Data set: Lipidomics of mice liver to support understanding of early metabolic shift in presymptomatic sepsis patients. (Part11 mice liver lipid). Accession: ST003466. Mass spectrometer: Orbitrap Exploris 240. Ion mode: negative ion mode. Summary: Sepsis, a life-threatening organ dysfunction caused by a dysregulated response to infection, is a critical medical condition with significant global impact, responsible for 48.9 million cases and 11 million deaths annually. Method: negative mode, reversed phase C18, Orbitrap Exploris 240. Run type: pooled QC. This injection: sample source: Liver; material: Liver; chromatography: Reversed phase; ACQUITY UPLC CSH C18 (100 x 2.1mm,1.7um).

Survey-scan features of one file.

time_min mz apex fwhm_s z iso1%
3.79 715.125 5.0e5 5 - -
3.79 813.033 4.9e5 14 1 54
3.79 705.096 2.6e5 3 - -
3.79 717.125 2.1e5 3 - -
3.80 811.035 1.4e6 14 - -
3.80 754.076 3.8e5 3 1 50
3.80 834.041 1.8e5 7 - -
3.82 744.047 5.3e5 3 1 75
3.82 846.012 3.7e5 7 - -
3.82 734.018 2.0e5 4 - -
3.82 736.015 2.0e5 3 1 55
3.86 505.051 1.7e5 5 1 37
3.87 774.039 6.5e5 4 1 66
3.87 723.124 5.3e5 3 1 62
3.87 784.068 3.9e5 4 - -
3.87 748.145 3.1e5 4 1 73
3.87 744.134 1.6e5 5 1 70
3.87 685.152 1.4e5 4 - -
3.89 785.089 6.0e5 7 1 56
3.89 493.242 3.7e5 54 1 31
3.90 721.148 3.7e5 5 1 55
3.91 841.502 2.6e5 5 1 62
3.94 783.113 2.7e5 7 1 61
3.95 831.094 8.4e5 4 1 70
3.95 839.990 1.5e5 4 1 60
4.00 671.098 4.3e5 3 1 54
4.00 495.221 2.1e5 5 - -
4.00 383.189 1.8e5 4 1 42
4.00 402.163 1.4e5 4 - -
4.00 867.517 1.4e5 5 - -
4.01 641.107 1.2e6 3 1 47
4.01 505.051 7.1e5 4 1 46
4.01 686.152 3.5e5 4 - -
4.01 850.112 3.2e5 5 1 77
4.01 444.106 3.1e5 3 1 25
4.01 687.150 2.6e5 4 1 44
4.01 412.192 2.2e5 5 1 41
4.01 203.087 2.0e5 5 - -
4.01 993.381 1.9e5 4 1 86
4.01 845.136 1.6e5 5 - -
4.01 1038.408 1.4e5 3 1 50
4.01 521.103 1.4e5 4 - -
4.02 731.066 1.4e6 4 1 65
4.02 748.147 1.2e6 4 1 57
4.02 744.135 7.1e5 4 1 58
4.02 784.069 6.4e5 5 1 63
4.02 685.151 4.6e5 4 - -
4.02 849.113 3.7e5 5 - -
4.02 221.025 3.6e5 36 - -
4.02 667.141 3.5e5 4 - -
4.02 668.142 2.8e5 4 1 47
4.02 711.148 2.5e5 3 1 63
4.03 774.039 8.5e5 5 1 62
4.03 965.080 2.0e5 5 1 70
4.04 885.490 1.6e5 4 - -
4.08 655.159 1.3e6 7 1 62
4.08 645.130 3.4e5 14 1 53
4.08 924.075 1.5e5 4 1 70
4.09 604.461 5.3e5 5 1 37
4.09 903.152 4.5e5 5 1 67
4.10 828.095 1.4e6 3 1 64
4.10 431.032 8.5e5 4 1 38
4.10 803.141 7.8e5 5 1 33
4.10 521.082 6.0e5 4 1 44
4.10 831.043 4.1e5 4 1 69
4.10 593.122 3.5e5 4 1 46
4.10 219.845 3.4e5 33 - -
4.10 299.002 3.0e5 38 - -
4.10 841.072 3.0e5 3 1 55
4.10 734.018 2.8e5 12 1 44
4.10 221.842 2.3e5 33 - -
4.10 846.010 1.8e5 4 1 62
4.10 868.050 1.6e5 5 1 64
4.10 844.015 1.6e5 3 1 51
4.10 298.047 1.5e5 5 - -
4.11 223.028 1.3e6 5 - -
4.11 297.047 7.1e5 5 - -
4.11 210.950 6.7e5 53 - -
4.11 719.149 6.0e5 5 1 66
4.11 461.116 3.1e5 6 1 44
4.11 764.549 1.9e5 4 1 52
4.11 812.116 1.9e5 5 1 69
4.11 224.027 1.6e5 6 - -
4.11 867.128 1.6e5 5 1 85
4.11 773.139 1.6e5 6 - -
4.12 669.119 3.1e5 5 1 61
4.12 723.146 2.4e5 7 1 63
4.12 346.018 1.4e5 52 - -
4.13 745.117 4.7e5 4 1 66
4.13 815.080 3.9e5 5 - -
4.13 816.080 3.4e5 5 1 71
4.13 655.068 1.4e5 5 - -
4.14 711.161 7.7e5 5 1 48
4.14 753.208 2.7e5 4 1 49
4.14 789.140 2.7e5 5 1 48
4.14 859.109 2.7e5 8 1 57
4.14 781.092 2.2e5 5 1 61
4.14 667.194 2.1e5 4 1 57
4.14 706.110 1.6e5 4 1 59
4.14 1271.339 1.6e5 5 1 105
4.14 755.168 1.4e5 5 1 65
4.15 758.080 1.3e6 4 1 58
4.15 740.021 6.5e5 4 1 49
4.15 519.103 6.0e5 5 1 35
4.15 768.109 5.8e5 3 1 64
4.15 738.023 5.7e5 4 1 48
4.15 771.059 2.4e5 4 1 56
4.15 772.133 2.4e5 3 - -
4.15 1290.263 2.0e5 3 1 100
4.15 761.029 1.7e5 3 1 63
4.16 803.104 9.9e5 4 1 80
4.16 249.978 5.5e5 3 - -
4.16 235.926 4.3e5 3 - -
4.16 744.048 3.8e5 5 1 59
4.16 736.016 2.4e5 12 1 59
4.16 239.949 2.1e5 5 - -
4.16 215.868 1.8e5 3 - -
4.16 754.081 1.8e5 3 1 68
4.16 225.897 1.7e5 3 - -
4.16 205.840 1.6e5 33 - -
4.16 231.932 1.5e5 10 - -
4.16 352.854 1.5e5 5 - -
4.17 728.122 2.8e5 14 - -
4.17 731.066 2.4e5 5 - -
4.17 732.067 2.1e5 5 1 75
4.22 341.049 2.8e5 35 - -
4.24 803.142 3.1e5 5 1 32
4.24 719.149 2.9e5 5 1 61
4.25 818.068 4.2e5 7 1 77
4.26 793.502 2.0e5 5 1 47
4.27 207.837 1.7e5 16 - -
4.29 815.081 5.5e5 5 1 79
4.29 834.004 1.7e5 4 1 68
4.29 681.114 1.4e5 4 1 50
4.32 785.088 2.8e5 10 1 64
4.32 867.518 1.5e5 6 - -
4.33 925.038 5.6e5 5 - -
4.33 927.037 3.8e5 6 1 59
4.33 934.068 2.5e5 5 1 71
4.34 574.451 4.5e5 5 1 35
4.34 782.115 3.0e5 6 1 60
4.34 965.080 2.3e5 5 1 75
4.34 676.096 1.8e5 8 - -
4.34 718.106 1.6e5 9 - -
4.34 937.015 1.5e5 5 - -
4.35 849.111 5.4e5 4 1 76
4.35 731.066 5.3e5 5 1 57
4.35 462.117 2.0e5 6 - -
4.35 930.059 1.7e5 5 1 69
4.35 431.032 1.5e5 6 - -
4.36 924.038 9.2e5 5 - -
4.36 926.036 8.4e5 6 - -
4.36 779.116 5.9e5 7 1 71
4.36 461.116 3.8e5 7 - -
4.36 938.089 2.8e5 5 - -
4.36 939.013 2.1e5 6 1 48
4.36 860.065 2.0e5 9 1 52
4.36 940.088 1.9e5 5 1 69
4.36 828.094 1.6e5 8 - -
4.37 877.115 9.0e5 6 1 81
4.37 905.979 6.7e5 6 1 73
4.37 919.166 2.7e5 6 1 89
4.37 507.121 1.9e5 9 1 54
4.37 811.178 1.8e5 3 1 49
4.37 887.026 1.4e5 7 - -
4.38 903.980 5.1e5 6 - -
4.38 875.143 4.3e5 10 - -
4.38 850.037 4.0e5 9 1 59
4.38 869.010 3.6e5 6 1 69
4.38 787.146 2.1e5 6 1 71
4.38 889.026 2.0e5 6 - -
4.38 965.992 1.8e5 7 - -
4.38 872.066 1.5e5 5 - -
4.38 820.133 1.5e5 8 1 50
4.38 886.022 1.5e5 7 - -
4.39 797.126 4.2e5 9 1 64
4.39 653.087 3.2e5 5 - -
4.39 857.130 3.0e5 4 1 66
4.39 955.098 2.9e5 6 1 67
4.39 654.090 2.3e5 5 - -
4.39 201.071 2.2e5 7 - -
4.39 203.074 2.1e5 7 - -
4.39 815.141 1.9e5 3 - -
4.39 824.146 1.7e5 9 1 77
4.39 879.040 1.4e5 9 - -
4.40 769.503 7.0e5 5 1 45
4.40 675.097 4.9e5 9 - -
4.40 203.087 4.4e5 8 - -
4.40 297.047 4.2e5 5 - -
4.40 719.149 3.6e5 6 - -
4.40 1339.267 3.1e5 3 1 59
4.40 717.105 2.9e5 9 - -
4.40 720.149 2.7e5 6 - -
4.40 371.066 2.4e5 6 - -
4.40 655.088 2.2e5 3 - -
4.40 1337.269 2.0e5 3 1 88
4.40 719.105 1.9e5 7 - -
4.40 725.049 1.6e5 5 - -
4.42 721.146 3.6e5 5 1 54
4.42 876.145 2.7e5 9 - -
4.42 299.026 2.1e5 4 - -
4.42 373.045 1.5e5 7 - -
4.42 225.008 1.4e5 6 - -
4.43 1097.201 1.4e6 3 1 99
4.43 769.148 7.7e5 5 1 61
4.43 683.135 6.0e5 5 1 49
4.43 1026.163 5.4e5 3 1 94
4.43 1025.162 4.9e5 4 - -
4.43 1115.211 3.7e5 4 1 95
4.43 739.011 3.3e5 6 1 42
4.43 739.051 2.3e5 3 - -
4.43 720.993 2.3e5 5 1 44
4.43 771.108 2.1e5 6 - -
4.43 567.087 2.1e5 5 - -
4.43 729.026 1.9e5 5 1 55
4.43 682.138 1.7e5 3 - -
4.43 772.108 1.7e5 4 - -
4.43 817.970 1.6e5 6 - -
4.44 953.122 8.6e5 5 1 85
4.44 722.050 6.4e5 6 1 66
4.44 784.050 5.6e5 5 - -
4.44 785.050 4.8e5 3 1 51
4.44 753.964 4.3e5 6 1 57
4.44 788.075 3.8e5 5 1 70
4.44 521.083 3.7e5 5 1 47
4.44 737.014 2.4e5 5 - -
4.44 311.169 2.4e5 37 - -
4.44 736.013 2.3e5 6 - -
4.44 768.073 2.3e5 6 1 47
4.44 738.012 2.2e5 5 - -
4.44 718.995 1.8e5 5 1 64
4.44 576.863 1.8e5 14 - -
4.44 834.034 1.5e5 4 1 74
4.44 761.997 1.5e5 5 - -
4.44 735.013 1.4e5 5 - -
4.45 805.077 7.2e5 4 1 63
4.45 654.302 6.0e5 5 1 30
4.45 755.961 5.4e5 6 1 64
4.45 824.004 4.0e5 5 1 66
4.45 813.974 3.2e5 6 1 70
4.45 780.043 2.1e5 5 - -
4.45 786.999 1.8e5 6 - -
4.45 638.833 1.8e5 12 - -
4.45 788.997 1.5e5 5 1 68
4.45 733.016 1.5e5 5 - -
4.46 695.130 7.7e5 5 1 51
4.47 618.477 4.7e5 5 1 32
4.48 564.344 6.7e5 5 1 38
4.55 789.144 6.3e5 5 1 60
4.55 519.103 3.7e5 7 1 53
4.60 725.122 6.7e5 8 1 51
4.61 669.120 5.5e5 7 1 65
4.61 579.070 5.1e5 7 1 59
4.61 795.147 2.6e5 7 1 78
4.61 219.845 2.6e5 16 - -
4.61 822.166 1.6e5 7 1 71
4.63 848.058 5.6e5 6 1 69
4.63 858.087 3.4e5 5 1 74
4.63 341.049 2.9e5 14 - -
4.64 256.955 6.2e5 54 - -
4.64 618.477 1.6e5 5 - -
4.66 881.518 1.8e5 5 - -
4.68 695.130 4.9e5 2 1 45
4.69 887.132 3.3e5 2 1 73
4.69 908.059 2.7e5 2 - -
4.70 310.931 3.1e5 56 - -
4.72 886.126 5.8e5 9 - -
4.72 845.165 5.0e5 4 - -
4.74 887.051 1.1e6 4 1 45
4.74 783.187 9.2e5 5 - -
4.74 895.083 8.1e5 14 - -
4.74 784.187 7.6e5 5 - -
4.74 941.147 6.6e5 10 - -
4.74 507.120 5.7e5 8 - -
4.74 899.081 4.5e5 5 - -
4.74 325.184 4.3e5 8 - -
4.75 203.074 1.4e6 5 - -
4.75 828.196 1.3e6 5 - -
4.75 581.140 9.4e5 5 - -
4.75 805.293 8.5e5 5 - -
4.75 243.053 7.5e5 4 - -
4.75 901.080 7.4e5 6 - -
4.75 847.161 7.2e5 10 - -
4.75 942.149 6.3e5 8 - -
4.75 200.802 6.2e5 5 - -
4.75 372.901 5.4e5 5 - -
4.75 508.876 5.1e5 8 - -
4.75 900.082 4.9e5 7 - -
4.75 857.116 4.8e5 7 - -
4.76 288.937 7.8e5 6 - -
4.76 440.888 7.0e5 9 - -
4.76 227.494 6.4e5 5 - -
4.77 837.174 9.7e5 7 1 73
4.78 570.846 5.1e5 9 - -
4.79 871.185 5.4e5 4 - -
4.79 654.302 4.8e5 3 - -
4.79 579.070 2.8e5 3 - -
4.80 847.086 2.9e5 3 - -
4.81 917.167 3.4e5 8 1 80
4.81 887.133 2.9e5 5 - -
4.81 942.068 2.2e5 4 1 59
4.82 894.083 1.3e6 13 - -
4.82 886.052 1.1e6 13 - -
4.82 893.085 1.1e6 12 - -
4.82 905.063 3.4e5 9 - -
4.82 846.166 2.8e5 5 - -
4.82 378.918 2.7e5 29 - -
4.83 819.517 9.1e5 6 1 57
4.83 893.156 4.3e5 5 1 83
4.83 849.159 2.0e5 3 - -
4.83 887.505 1.6e5 2 - -
4.83 804.103 1.4e5 4 - -
4.84 907.059 3.0e5 6 1 80
4.85 695.130 5.1e5 4 1 56
4.85 861.108 1.7e5 3 - -
4.88 339.200 1.5e5 5 - -
4.89 858.132 1.0e6 7 - -
4.89 502.859 2.4e5 14 - -
4.89 922.167 1.7e5 5 - -
4.90 871.008 4.4e5 6 1 65
4.90 955.096 3.8e5 6 - -
4.90 201.071 3.3e5 5 - -
4.90 787.147 3.2e5 5 - -
4.90 934.068 2.3e5 6 - -
4.90 889.028 2.2e5 4 - -
4.90 891.030 2.0e5 5 - -
4.90 638.834 1.9e5 14 - -
4.90 948.117 1.7e5 5 1 88
4.90 931.069 1.7e5 9 - -
4.90 305.917 1.4e5 8 - -
4.91 806.135 1.3e6 5 1 58
4.91 699.094 1.1e6 5 1 54
4.91 717.105 5.4e5 4 1 45
4.91 653.088 5.0e5 5 1 55
4.91 581.049 4.6e5 5 - -
4.91 956.094 4.1e5 5 1 84
4.91 788.146 3.4e5 4 - -
4.91 869.010 3.1e5 6 - -
4.91 582.050 2.8e5 4 - -
4.91 935.068 2.3e5 5 - -
4.91 583.048 2.3e5 5 - -
4.91 965.991 2.2e5 3 1 60
4.91 815.141 2.2e5 5 1 70
4.91 880.043 2.1e5 5 1 76
4.91 879.041 1.7e5 6 - -
4.91 888.041 1.7e5 5 - -
4.91 939.012 1.6e5 5 - -
4.91 227.492 1.6e5 5 - -
4.92 859.132 8.9e5 5 1 52
4.92 925.037 8.6e5 3 1 69
4.92 924.038 7.9e5 5 - -
4.92 905.978 6.6e5 5 1 56
4.92 919.165 4.7e5 7 1 80
4.92 903.979 4.2e5 4 1 72
4.92 203.074 3.2e5 5 - -
4.92 870.011 3.0e5 5 - -
4.92 872.065 3.0e5 5 1 67
4.92 938.089 2.2e5 6 - -
4.92 976.019 1.9e5 4 - -
4.92 849.111 1.7e5 4 1 71
4.92 963.989 1.6e5 6 - -
4.92 940.088 1.5e5 7 - -
4.93 799.140 5.9e5 9 1 74
4.93 919.091 1.7e5 3 - -
4.93 930.060 1.4e5 3 - -
4.93 973.100 1.4e5 7 - -
4.95 890.098 1.9e5 4 - -
4.95 655.068 1.6e5 4 - -
4.96 891.097 1.8e5 6 - -
4.96 889.099 1.7e5 5 - -
4.96 979.128 1.4e5 10 1 73
4.97 878.161 2.0e5 14 - -
4.97 920.032 1.6e5 6 - -
5.00 793.168 3.4e5 5 1 79
5.00 739.156 1.7e5 5 1 45
5.01 922.560 1.4e5 6 1 49
5.02 829.134 4.4e5 7 1 71
5.02 784.492 2.5e5 6 1 63
5.03 848.057 1.4e5 5 1 58
5.07 848.544 4.5e5 7 1 58
5.07 917.097 1.5e5 5 1 78
5.08 919.078 2.7e5 5 1 68
5.08 893.154 1.7e5 6 1 74
5.08 903.157 1.5e5 6 - -
5.10 953.122 7.2e5 6 1 93
5.10 817.157 4.0e5 14 1 78
5.10 803.104 4.0e5 5 - -
5.10 804.105 3.5e5 5 1 81
5.10 859.129 2.8e5 8 1 81
5.10 849.111 2.7e5 5 1 75
5.10 1069.099 2.0e5 6 1 73
5.10 989.098 1.4e5 5 1 90
5.10 839.081 1.4e5 5 1 77
5.11 588.467 5.2e5 6 1 36
5.11 728.108 3.3e5 7 1 69
5.11 999.130 2.9e5 7 1 95
5.11 727.108 2.6e5 13 - -
5.11 695.997 1.8e5 8 1 49
5.12 716.052 8.0e5 7 1 46
5.12 715.055 6.5e5 7 - -
